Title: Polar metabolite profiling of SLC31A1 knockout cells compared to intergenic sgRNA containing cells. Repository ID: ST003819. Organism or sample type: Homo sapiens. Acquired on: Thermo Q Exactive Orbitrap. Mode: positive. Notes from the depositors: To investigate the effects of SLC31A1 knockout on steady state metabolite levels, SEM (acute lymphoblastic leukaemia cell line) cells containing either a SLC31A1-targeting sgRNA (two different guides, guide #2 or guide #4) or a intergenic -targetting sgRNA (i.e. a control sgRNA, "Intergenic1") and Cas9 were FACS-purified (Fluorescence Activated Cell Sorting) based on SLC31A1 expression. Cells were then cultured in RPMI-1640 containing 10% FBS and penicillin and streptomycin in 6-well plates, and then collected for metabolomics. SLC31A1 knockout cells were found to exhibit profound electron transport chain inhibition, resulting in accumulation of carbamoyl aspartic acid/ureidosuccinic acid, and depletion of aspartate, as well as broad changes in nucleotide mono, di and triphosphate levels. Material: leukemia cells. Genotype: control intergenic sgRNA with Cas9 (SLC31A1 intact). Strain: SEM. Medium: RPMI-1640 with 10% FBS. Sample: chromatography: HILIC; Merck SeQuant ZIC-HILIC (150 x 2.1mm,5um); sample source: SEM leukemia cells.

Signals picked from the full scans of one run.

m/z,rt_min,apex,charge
217.082,5.39,3.6e5,-
226.132,5.39,3.2e5,-
183.076,5.39,2.8e5,-
335.006,5.39,2.5e5,-
180.065,5.39,2.5e5,-
229.082,5.39,1.7e5,-
245.095,5.39,1.5e5,-
481.048,5.41,7.8e5,-
123.055,5.41,6.2e5,-
127.050,5.41,5.8e5,-
199.071,5.41,3.9e5,-
231.061,5.41,2.7e5,-
197.092,5.41,1.7e5,-
252.086,5.41,1.5e5,-
197.056,5.41,1.5e5,-
287.087,5.41,1.3e5,-
276.071,5.41,1.3e5,-
240.050,5.41,1.2e5,-
218.102,5.41,1.2e5,-
277.066,5.41,1.1e5,-
238.034,5.41,1.0e5,-
120.065,5.43,8.2e5,-
294.154,5.43,7.8e5,1
276.144,5.43,6.2e5,1
124.039,5.43,5.5e5,-
214.071,5.43,5.4e5,-
184.060,5.43,3.0e5,-
142.063,5.43,2.9e5,-
257.076,5.43,2.0e5,-
156.102,5.43,1.4e5,-
200.092,5.43,1.1e5,-
137.071,5.45,1.1e6,1
174.090,5.45,4.2e5,-
191.048,5.45,3.1e5,-
274.092,5.45,3.1e5,-
213.087,5.45,2.4e5,-
168.065,5.45,2.3e5,-
217.070,5.45,2.0e5,-
251.069,5.45,1.9e5,-
188.049,5.45,1.8e5,-
248.076,5.45,1.5e5,-
275.076,5.45,1.4e5,-
242.066,5.45,1.3e5,-
258.097,5.45,1.3e5,-
182.045,5.45,1.2e5,-
108.068,5.45,1.2e5,-
89.071,5.45,1.1e5,-
446.981,5.47,3.9e5,-
788.614,5.47,3.5e5,1
247.092,5.47,2.8e5,-
134.081,5.47,2.1e5,-
103.039,5.47,2.0e5,-
103.955,5.47,1.0e5,-
158.124,5.49,1.9e5,-
199.108,5.49,1.5e5,-
154.097,5.49,1.1e5,-
158.111,5.50,2.3e5,-
373.168,5.50,2.1e5,-
245.113,5.50,1.5e5,-
82.052,5.50,1.5e5,-
127.087,5.50,1.4e5,-
158.065,5.50,1.2e5,-
231.076,5.50,1.1e5,-
132.096,5.52,2.7e5,-
209.092,5.52,2.3e5,-
185.056,5.52,1.7e5,-
361.076,5.52,1.1e5,-
245.076,5.54,1.9e5,-
192.066,5.54,1.4e5,-
132.109,5.54,1.2e5,-
132.096,5.56,3.4e5,-
132.106,5.56,2.9e5,-
139.050,5.56,2.8e5,-
144.102,5.56,1.9e5,-
283.092,5.56,1.6e5,-
212.084,5.56,1.6e5,-
132.142,5.56,1.6e5,-
139.162,5.56,1.4e5,-
139.112,5.56,1.3e5,-
155.045,5.56,1.2e5,-
145.985,5.56,1.1e5,-
230.066,5.58,5.9e5,-
91.107,5.58,5.0e5,-
528.074,5.58,3.2e5,-
535.091,5.58,2.2e5,-
732.551,5.58,1.1e5,-
182.190,5.58,1.1e5,-
136.022,5.58,1.1e5,-
188.092,5.60,4.0e5,-
169.049,5.60,3.7e5,-
169.061,5.60,3.5e5,-
138.122,5.60,3.1e5,-
145.097,5.60,2.8e5,-
158.124,5.60,2.5e5,-
87.044,5.60,1.6e5,-
212.105,5.60,1.6e5,-
173.128,5.62,6.1e5,-
180.145,5.62,5.5e5,-
374.144,5.62,3.4e5,-
81.045,5.62,3.0e5,-
352.162,5.62,2.2e5,-
212.055,5.62,1.8e5,-
98.071,5.62,1.6e5,-
286.092,5.62,1.1e5,-
137.112,5.62,1.1e5,-
289.136,5.64,5.2e5,1
760.582,5.64,3.5e5,1
123.044,5.64,2.2e5,-
201.052,5.64,2.2e5,-
133.099,5.64,1.8e5,-
296.060,5.64,1.3e5,-
210.076,5.64,1.2e5,-
137.023,5.66,9.2e5,1
370.233,5.66,2.0e5,-
786.598,5.66,1.9e5,1
212.105,5.66,1.6e5,-
132.143,5.66,1.3e5,-
560.045,5.66,1.1e5,-
139.163,5.66,1.0e5,-
271.038,5.68,1.1e6,1
151.039,5.68,6.3e5,-
215.066,5.68,5.3e5,-
381.161,5.68,2.6e5,-
127.039,5.68,1.4e5,-
192.077,5.68,1.3e5,-
207.149,5.68,1.1e5,-
319.121,5.68,1.1e5,-
156.065,5.70,4.7e5,-
215.044,5.70,4.3e5,-
256.081,5.70,2.0e5,-
164.092,5.70,1.9e5,-
140.070,5.70,1.8e5,-
227.055,5.70,1.8e5,-
151.050,5.70,1.1e5,-
128.071,5.72,1.8e5,-
174.076,5.73,6.7e5,-
144.065,5.73,3.4e5,-
206.102,5.73,3.0e5,-
126.055,5.73,2.2e5,-
141.055,5.73,2.1e5,-
71.013,5.73,1.5e5,-
179.034,5.73,1.5e5,-
107.049,5.73,1.4e5,-
246.097,5.73,1.3e5,-
188.055,5.73,1.2e5,-
147.065,5.73,1.1e5,-
129.105,5.75,9.2e5,-
76.076,5.75,3.3e5,-
301.136,5.75,1.9e5,-
170.045,5.75,1.8e5,-
85.028,5.75,1.5e5,-
365.996,5.75,1.2e5,-
215.051,5.77,8.0e5,-
356.097,5.77,1.2e5,-
238.071,5.79,6.1e5,-
318.118,5.79,4.9e5,-
225.039,5.79,3.2e5,-
260.112,5.79,2.1e5,-
385.159,5.79,1.7e5,-
138.055,5.79,1.6e5,-
253.011,5.79,1.3e5,-
157.061,5.81,6.9e5,-
237.037,5.81,5.2e5,1
450.933,5.81,2.1e5,-
212.087,5.81,1.9e5,-
235.074,5.81,1.1e5,-
112.050,5.81,1.1e5,-
364.989,5.83,4.5e5,-
163.071,5.83,1.8e5,-
367.005,5.83,1.6e5,-
150.055,5.83,1.1e5,-
200.055,5.85,4.0e5,-
140.034,5.85,3.2e5,-
115.123,5.85,2.2e5,-
398.010,5.85,1.8e5,-
544.033,5.85,1.6e5,-
153.066,5.87,3.5e5,-
244.053,5.87,2.2e5,-
132.065,5.87,1.8e5,-
362.973,5.87,1.7e5,-
227.139,5.87,1.4e5,-
236.076,5.87,1.1e5,-
222.097,5.89,6.9e5,1
216.086,5.89,3.2e5,-
130.086,5.89,2.6e5,-
380.984,5.89,2.5e5,1
260.076,5.89,1.6e5,-
198.076,5.89,1.5e5,-
178.050,5.91,5.4e5,1
158.045,5.93,3.0e5,-
112.087,5.93,1.7e5,-
132.141,5.93,1.0e5,-
168.090,5.95,2.7e5,-
106.086,5.95,1.4e5,-
127.073,5.97,4.2e5,-
185.044,5.98,6.5e5,-
138.122,5.98,2.6e5,-
245.065,5.98,1.4e5,-
80.049,5.98,1.3e5,-
102.055,6.00,1.1e6,-
134.117,6.00,4.1e5,-
118.052,6.00,2.9e5,-
74.086,6.00,2.3e5,-
528.074,6.00,2.3e5,-
118.119,6.00,1.3e5,-
173.128,6.02,4.7e5,-
91.107,6.02,4.5e5,-
374.144,6.02,3.6e5,1
247.092,6.02,2.2e5,-
180.145,6.04,4.7e5,-
132.098,6.04,3.7e5,-
370.233,6.04,2.3e5,-
263.076,6.04,1.8e5,-
535.091,6.04,1.4e5,-
192.131,6.04,1.2e5,-
830.903,6.04,1.2e5,-
91.113,6.04,1.1e5,-
232.101,6.04,1.1e5,-
217.082,6.06,9.0e5,1
139.114,6.06,3.4e5,-
139.125,6.06,3.1e5,-
381.161,6.06,2.9e5,-
223.060,6.06,1.8e5,-
230.140,6.06,1.8e5,-
86.099,6.06,1.7e5,-
133.099,6.06,1.7e5,-
132.143,6.06,1.4e5,-
139.163,6.06,1.3e5,-
595.956,6.06,1.2e5,-
180.102,6.06,1.2e5,-
874.896,6.06,1.1e5,-
125.082,6.06,1.1e5,-
130.159,6.08,6.4e5,-
420.955,6.08,3.3e5,-
377.250,6.08,1.8e5,-
125.090,6.08,1.2e5,-
419.964,6.10,6.1e5,-
118.090,6.10,6.0e5,-
118.080,6.10,3.1e5,-
436.931,6.10,1.6e5,-
569.959,6.10,1.3e5,-
231.097,6.12,1.0e6,-
118.092,6.12,4.5e5,-
118.093,6.12,2.0e5,-
132.066,6.12,1.2e5,-
434.934,6.14,8.5e5,-
90.547,6.16,1.1e5,-
212.087,6.18,3.1e5,-
156.102,6.18,1.4e5,-
221.092,6.18,1.2e5,-
148.097,6.20,1.4e5,-
133.072,6.22,4.0e5,-
212.105,6.22,2.2e5,-
228.098,6.22,1.3e5,-
251.046,6.22,1.2e5,-
185.165,6.22,1.0e5,-
496.938,6.25,1.7e5,-
334.113,6.25,1.4e5,-
383.217,6.27,3.4e5,-
118.065,6.27,2.3e5,-
155.090,6.27,2.3e5,-
215.130,6.27,1.9e5,-
198.043,6.27,1.2e5,-
144.081,6.29,3.1e5,-
163.075,6.29,1.3e5,-
138.043,6.29,1.2e5,-
576.003,6.29,1.1e5,-
146.060,6.31,4.9e5,1
313.175,6.31,4.0e5,1
155.075,6.31,3.5e5,-
132.081,6.31,2.1e5,-
136.062,6.31,1.2e5,-
151.058,6.31,1.1e5,-
370.119,6.31,1.1e5,-
137.045,6.33,8.1e5,-
212.105,6.33,2.7e5,-
837.915,6.33,2.3e5,-
663.452,6.33,2.3e5,1
239.086,6.33,1.1e5,-
198.104,6.35,4.1e5,-
157.071,6.35,4.1e5,-
516.037,6.35,3.2e5,-
156.078,6.35,2.4e5,-
111.059,6.35,2.0e5,-
223.129,6.35,1.9e5,-
435.938,6.35,1.6e5,-
169.125,6.35,1.3e5,-
170.060,6.35,1.3e5,-
679.976,6.35,1.2e5,-
212.081,6.35,1.1e5,-
402.966,6.35,1.1e5,-
156.125,6.35,1.1e5,-
107.065,6.37,4.4e5,-
154.114,6.37,1.2e5,-
157.078,6.37,1.2e5,-
140.044,6.39,8.9e5,-
156.067,6.39,4.5e5,-
184.108,6.39,2.7e5,-
91.040,6.39,1.6e5,-
156.020,6.39,1.5e5,-
138.043,6.39,1.3e5,-
277.136,6.39,1.3e5,-
212.013,6.39,1.3e5,-
138.044,6.39,1.3e5,-
836.912,6.41,5.9e5,-
138.054,6.41,2.3e5,-
289.136,6.41,2.0e5,-
108.060,6.41,1.6e5,-
142.097,6.43,7.1e5,1
102.128,6.43,2.2e5,-
102.051,6.43,2.0e5,-
217.104,6.43,1.6e5,-
173.056,6.43,1.5e5,-
172.072,6.45,8.7e5,1
205.118,6.45,4.0e5,-
203.099,6.45,1.6e5,-
282.119,6.45,1.6e5,-
120.070,6.45,1.3e5,-
137.034,6.45,1.2e5,-
311.118,6.47,2.5e5,-
228.123,6.47,2.3e5,-
155.045,6.48,1.6e5,-
302.016,6.48,1.3e5,-
131.081,6.50,3.6e5,-
102.051,6.50,2.7e5,-
631.050,6.50,1.8e5,-
102.027,6.50,1.3e5,-
262.143,6.50,1.2e5,-
223.100,6.52,1.9e5,-
838.910,6.52,1.6e5,-
332.097,6.52,1.3e5,-
103.052,6.52,1.3e5,-
288.107,6.52,1.2e5,-
84.044,6.54,1.1e6,-
331.153,6.54,1.6e5,-
126.074,6.54,1.1e5,-
178.123,6.56,5.8e5,-
852.886,6.56,2.1e5,1
212.175,6.56,1.5e5,-
159.068,6.56,1.2e5,-
230.102,6.56,1.2e5,-
362.107,6.58,1.8e5,-
632.045,6.58,1.3e5,-
251.000,6.58,1.1e5,-
119.081,6.60,1.1e6,1
95.060,6.60,4.9e5,-
141.059,6.60,2.1e5,-
141.110,6.60,1.4e5,-
74.060,6.62,3.9e5,-
102.058,6.62,2.4e5,-
358.196,6.62,2.1e5,-
102.052,6.62,2.1e5,-
263.050,6.62,1.7e5,-
90.056,6.62,1.2e5,-
207.149,6.62,1.2e5,-
630.048,6.64,5.7e5,-
193.133,6.64,4.6e5,-
212.105,6.64,3.6e5,-
160.073,6.64,2.5e5,-
170.117,6.64,2.0e5,-
154.134,6.64,1.4e5,-
237.053,6.64,1.3e5,-
164.082,6.64,1.3e5,-
136.087,6.64,1.2e5,-
221.059,6.64,1.2e5,-
142.063,6.66,3.5e5,-
102.082,6.66,1.3e5,-
212.106,6.68,3.2e5,-
220.133,6.68,1.2e5,-
90.091,6.70,3.2e5,-
88.112,6.70,2.1e5,-
225.123,6.70,1.2e5,-
101.107,6.70,1.1e5,-
440.942,6.72,5.2e5,1
165.051,6.72,5.0e5,-
240.142,6.72,4.8e5,-
181.028,6.72,2.6e5,-
212.081,6.72,1.7e5,-
456.916,6.72,1.4e5,-
410.183,6.72,1.0e5,-
217.082,6.74,9.9e5,1
187.126,6.74,3.1e5,-
113.107,6.74,3.0e5,-
157.170,6.74,1.4e5,-
198.087,6.75,8.0e5,-
206.077,6.75,1.2e5,-
432.031,6.75,1.1e5,-
241.079,6.77,8.4e5,-
227.086,6.77,4.2e5,-
227.102,6.77,3.7e5,-
413.141,6.77,2.1e5,-
601.333,6.77,1.7e5,-
230.113,6.77,1.5e5,-
218.102,6.77,1.3e5,-
140.002,6.77,1.2e5,-
164.092,6.79,2.6e5,-
366.077,6.79,1.4e5,-
410.968,6.79,1.4e5,-
342.082,6.79,1.2e5,-
245.077,6.81,8.8e5,-
